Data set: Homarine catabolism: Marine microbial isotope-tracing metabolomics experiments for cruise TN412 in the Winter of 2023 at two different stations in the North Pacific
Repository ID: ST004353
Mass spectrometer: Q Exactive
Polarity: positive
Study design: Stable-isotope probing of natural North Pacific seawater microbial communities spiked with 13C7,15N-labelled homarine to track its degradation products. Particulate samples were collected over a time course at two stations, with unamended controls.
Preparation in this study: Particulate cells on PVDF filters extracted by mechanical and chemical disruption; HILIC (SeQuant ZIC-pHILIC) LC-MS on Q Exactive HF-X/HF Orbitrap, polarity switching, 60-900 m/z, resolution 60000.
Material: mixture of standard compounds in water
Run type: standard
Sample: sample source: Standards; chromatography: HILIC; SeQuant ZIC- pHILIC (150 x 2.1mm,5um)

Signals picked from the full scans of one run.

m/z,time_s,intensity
140.997,1137,6.0e4
96.056,1137,3.9e4
112.051,1138,4.5e4
77.039,1141,6.4e4
305.900,1141,2.7e4
115.051,1142,2.4e4
94.546,1142,7.8e4
325.884,1142,4.7e4
320.929,1142,4.6e4
319.880,1142,3.2e4
303.902,1143,1.8e5
262.888,1143,6.6e4
321.913,1143,5.2e4
259.937,1143,3.3e4
102.128,1143,2.5e4
274.960,1144,1.1e5
344.929,1144,1.0e5
93.070,1144,6.2e4
360.907,1144,4.6e4
425.936,1144,2.6e4
71.030,1144,2.5e4
74.061,1146,2.2e5
448.952,1146,4.8e4
441.913,1146,3.6e4
60.058,1147,3.8e4
121.076,1149,2.6e4
74.061,1150,2.3e5
94.547,1150,6.5e4
94.546,1151,9.2e4
334.090,1154,2.7e4
102.022,1155,2.2e5
124.087,1156,1.3e5
74.061,1157,2.3e5
113.109,1157,2.8e4
319.115,1158,2.5e4
101.028,1161,2.9e4
184.029,1162,3.3e4
140.004,1163,2.2e5
118.035,1164,1.6e5
101.985,1166,5.5e4
79.019,1166,2.7e4
142.086,1167,2.7e4
80.980,1167,2.6e4
94.546,1168,8.9e4
60.058,1169,4.0e4
115.076,1171,2.5e4
95.050,1172,2.2e5
113.110,1172,4.6e4
140.004,1173,2.4e5
85.077,1174,1.5e5
112.051,1175,4.7e4
220.920,1177,2.6e4
116.953,1177,2.4e4
496.918,1180,4.1e4
90.526,1183,6.9e4
94.546,1184,8.6e4
136.022,1184,7.5e4
77.039,1184,6.7e4
122.072,1187,8.8e4
135.067,1187,2.6e4
111.117,1188,2.5e4
83.038,1189,5.8e4
80.050,1189,5.7e4
267.977,1191,3.7e4
337.899,1191,2.6e4
184.057,1191,2.4e4
74.061,1192,2.5e5
132.966,1192,9.2e4
112.051,1193,4.5e4
101.028,1193,3.8e4
102.022,1193,2.2e5
118.035,1193,1.9e5
308.991,1193,2.8e4
71.030,1194,2.7e4
319.115,1196,3.1e4
236.954,1196,2.9e4
96.089,1197,8.6e4
153.091,1198,2.4e4
150.027,1199,2.8e4
94.546,1201,9.2e4
77.039,1201,7.6e4
498.951,1201,3.4e4
129.066,1202,2.4e4
74.061,1203,2.3e5
130.159,1203,2.6e4
93.022,1204,1.3e5
156.991,1205,2.7e4
84.056,1205,1.4e5
125.071,1205,7.0e4
124.051,1207,3.3e4
111.081,1207,2.5e4
253.953,1209,2.4e4
169.123,1210,2.6e4
71.030,1212,3.0e4
94.546,1213,9.8e4
140.004,1215,2.1e5
133.967,1215,2.6e4
74.061,1217,2.1e5
99.988,1218,2.4e4
101.028,1219,3.9e4
